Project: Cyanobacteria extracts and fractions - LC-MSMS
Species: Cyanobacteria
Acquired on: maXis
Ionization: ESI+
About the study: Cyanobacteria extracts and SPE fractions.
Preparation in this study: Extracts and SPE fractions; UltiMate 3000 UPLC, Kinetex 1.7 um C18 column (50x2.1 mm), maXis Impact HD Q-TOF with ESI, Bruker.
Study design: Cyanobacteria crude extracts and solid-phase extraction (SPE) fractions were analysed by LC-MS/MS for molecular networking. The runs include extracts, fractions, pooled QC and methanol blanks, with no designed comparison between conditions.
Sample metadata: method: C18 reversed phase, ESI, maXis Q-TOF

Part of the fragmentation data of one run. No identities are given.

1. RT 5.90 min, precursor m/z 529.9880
85.0721/3.0
133.0614/10.2
144.0535/6.8
166.0647/4.4
177.0941/3.8
243.1022/5.6
256.8945/3.1
262.9112/4.1
324.8823/5.1
339.1877/3.2
375.1888/5.9
440.7691/3.7
471.2425/3.4
474.3092/3.3
527.1633/3.4
527.9791/21.9
528.3202/8.1
529.9886/100.0

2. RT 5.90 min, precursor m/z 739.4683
81.0394/3.3
89.0312/7.7
166.0712/4.0
226.9312/3.7
262.9098/3.3
294.8661/3.4
314.8672/3.2
315.2809/3.4
534.8148/4.9
644.0275/4.6
651.3356/3.6
673.4293/4.1
737.4087/4.4
737.4994/6.2
737.5665/5.2
739.4694/100.0

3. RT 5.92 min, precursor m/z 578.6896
133.0625/2.8
137.0387/1.0
144.0555/2.4
177.0942/3.9
199.0751/1.3
201.1015/1.1
221.1230/1.2
276.1448/1.3
304.9073/1.7
345.2137/1.6
423.2854/1.0
456.2634/1.0
534.6615/1.8
540.3129/1.5
572.4774/1.1
573.3935/1.0
575.3800/1.2
575.4116/1.1
576.4182/1.3
576.6807/11.3
577.0174/9.1
578.6874/100.0

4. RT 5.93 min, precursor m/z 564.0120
102.0414/1.5
133.0624/3.9
144.0554/3.2
166.0675/3.7
177.0921/1.9
221.1157/1.6
264.2577/1.4
345.2172/1.3
366.8738/1.5
437.2401/1.1
463.7441/1.3
561.3269/1.1
561.3969/12.3
562.0054/13.8
562.3387/12.5
562.4026/6.1
564.0113/100.0

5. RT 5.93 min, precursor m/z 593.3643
85.0705/1.0
89.0300/2.2
117.0634/1.3
133.0580/1.4
177.0940/2.4
324.8827/0.9
333.1998/1.1
336.8737/0.9
339.1922/1.0
387.2267/1.4
389.2393/1.5
392.8716/1.2
467.3011/0.9
534.2698/1.0
549.3412/2.9
549.6680/2.3
550.3360/1.4
554.6626/1.4
554.9912/0.9
575.5989/1.2
580.8852/0.9
588.9781/1.0
590.4580/1.0
591.3602/7.5
591.4355/1.8
591.6898/4.4
593.3625/100.0

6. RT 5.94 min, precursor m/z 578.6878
85.0697/1.1
89.0296/1.8
133.0605/2.8
142.1431/0.9
144.0541/1.6
177.0920/2.3
236.9051/1.2
345.2181/1.3
387.2345/1.0
427.2993/0.9
471.9360/0.9
525.2968/0.9
550.5646/0.9
561.3101/1.0
575.3975/2.2
576.6818/11.8
577.0112/6.4
578.6862/100.0

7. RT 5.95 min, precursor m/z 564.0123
89.0299/3.5
133.0613/4.5
158.9427/1.3
166.0677/1.2
177.0912/2.2
188.0812/2.4
199.1871/2.3
220.9215/1.7
222.1403/1.1
288.9165/1.2
346.2092/1.1
392.8870/1.1
458.9073/1.2
545.4088/1.1
549.6955/1.0
560.3079/1.1
561.1136/1.2
561.3942/3.8
562.0045/7.8
562.3428/8.5
564.0106/100.0

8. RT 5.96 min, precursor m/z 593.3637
133.0613/2.5
302.8806/1.4
303.1970/1.7
304.8966/1.5
388.8576/1.5
549.3311/3.8
549.6765/2.9
550.0135/1.6
550.3256/2.0
574.3488/1.8
589.9708/1.4
591.3572/11.0
591.6866/12.4
593.3627/100.0

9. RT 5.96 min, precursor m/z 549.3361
83.0558/2.2
117.0626/2.1
133.0629/5.3
137.0712/2.3
177.0932/4.4
262.9068/2.3
278.8928/2.2
280.2022/2.7
389.2442/2.4
411.1871/2.1
473.3097/2.2
493.9910/2.5
504.8671/2.7
517.6985/2.0
547.3281/10.6
547.6724/5.4
549.3342/100.0

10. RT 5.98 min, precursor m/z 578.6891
119.0604/3.1
133.0582/2.0
139.1273/2.4
166.0657/4.3
188.0838/2.8
210.1703/3.5
227.1951/2.2
372.9055/2.8
489.3307/2.5
553.2391/2.0
576.4105/3.1
576.6766/7.1
577.0143/9.7
578.6877/100.0

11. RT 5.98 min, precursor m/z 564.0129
144.0832/2.8
166.0656/4.9
408.8000/3.3
463.9267/2.8
494.2603/5.4
524.9006/3.1
561.1135/5.2
562.0059/11.0
562.1105/3.6
562.3336/11.1
564.0119/100.0

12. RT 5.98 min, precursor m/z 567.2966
93.0421/1.8
162.8972/1.9
421.2368/6.0
450.8249/1.8
465.2241/3.8
479.2390/4.9
494.2690/6.9
496.2743/2.1
564.0052/13.5
564.3433/22.9
564.6790/5.5
565.0107/5.5
567.2975/100.0
